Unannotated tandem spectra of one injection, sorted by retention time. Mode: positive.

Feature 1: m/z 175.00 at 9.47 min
55.0546|36; 58.0654|46; 59.0607|47; 62.9293|32; 65.0388|39; 71.0605|100; 76.0239|44; 83.0931|53; 91.0595|86; 98.9788|28; 103.0349|44; 118.0863|39; 119.0493|89; 138.9928|42

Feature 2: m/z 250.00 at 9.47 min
55.0546|28; 59.0607|92; 65.0388|31; 71.0605|100; 76.0239|43; 79.0591|21; 83.0931|38; 91.0595|46; 93.0742|26; 95.0535|18; 103.0349|40; 120.0592|16; 153.1387|29; 202.1374|19

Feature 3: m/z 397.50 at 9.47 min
57.0702|3; 59.0607|100; 65.0388|4; 70.0289|3; 71.0856|3; 87.0501|5; 89.0658|12; 91.0595|4; 101.0621|3; 119.0493|4; 133.0860|9; 143.0816|12; 148.0394|6; 149.0235|4

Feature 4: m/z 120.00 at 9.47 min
55.0546|15; 57.0702|9; 58.0291|14; 58.0654|100; 59.0607|24; 59.0732|73; 60.0447|73; 62.9293|13; 67.0544|11; 79.0591|12; 91.0595|12; 95.0648|19; 100.0792|26; 118.0863|44

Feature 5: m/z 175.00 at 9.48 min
55.0546|38; 58.0654|46; 59.0607|50; 62.9293|45; 65.0388|42; 71.0605|100; 76.0239|46; 83.0931|51; 91.0595|85; 98.9788|25; 103.0349|46; 118.0863|43; 119.0493|96; 138.9928|45

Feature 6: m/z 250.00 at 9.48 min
55.0546|26; 59.0607|92; 65.0388|26; 71.0605|100; 76.0239|43; 79.0591|17; 83.0931|36; 91.0595|39; 93.0742|24; 95.0535|16; 103.0349|41; 120.0591|17; 153.1387|30; 202.1373|19

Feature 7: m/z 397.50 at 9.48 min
57.0702|3; 59.0606|100; 65.0387|4; 71.0856|3; 87.0500|6; 89.0658|15; 91.0595|4; 101.0621|3; 119.0492|3; 133.0859|11; 143.0815|10; 148.0394|5; 149.0235|4; 177.1122|3

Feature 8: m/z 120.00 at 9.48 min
55.0546|17; 58.0290|17; 58.0654|100; 59.0607|28; 59.0732|71; 60.0446|82; 62.9292|15; 67.0544|12; 79.0591|14; 81.0773|10; 91.0594|13; 95.0647|20; 100.0791|34; 118.0863|44

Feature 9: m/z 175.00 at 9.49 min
55.0546|33; 58.0654|44; 59.0606|50; 62.9293|53; 64.9274|28; 65.0387|37; 71.0604|100; 76.0239|41; 83.0931|50; 91.0594|77; 103.0348|42; 118.0863|38; 119.0492|78; 138.9928|52

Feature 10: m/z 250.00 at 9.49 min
55.0546|26; 59.0606|97; 65.0388|26; 71.0605|100; 76.0239|42; 79.0591|20; 83.0931|37; 91.0595|43; 93.0742|26; 95.0535|17; 103.0348|42; 120.0591|19; 153.1387|29; 202.1373|20

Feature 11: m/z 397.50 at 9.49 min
57.0702|3; 59.0606|100; 65.0388|3; 71.0856|4; 79.0591|3; 87.0500|7; 89.0658|19; 91.0595|5; 101.0621|3; 133.0860|15; 143.0816|10; 148.0394|5; 149.0234|4; 177.1122|4

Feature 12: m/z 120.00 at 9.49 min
55.0546|13; 58.0290|10; 58.0654|100; 59.0607|21; 59.0732|74; 60.0446|64; 62.9293|13; 62.9998|9; 67.0544|9; 79.0591|11; 91.0594|11; 95.0647|19; 100.0791|21; 118.0863|48

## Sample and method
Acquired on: Q Exactive HF-X
Run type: standard
Extract: water (water-soluble organic compounds)
Material: retention time index standard mix
Study: MCOH LC-Orbitrap HRMS ESI+ WSOC Dataset
Repository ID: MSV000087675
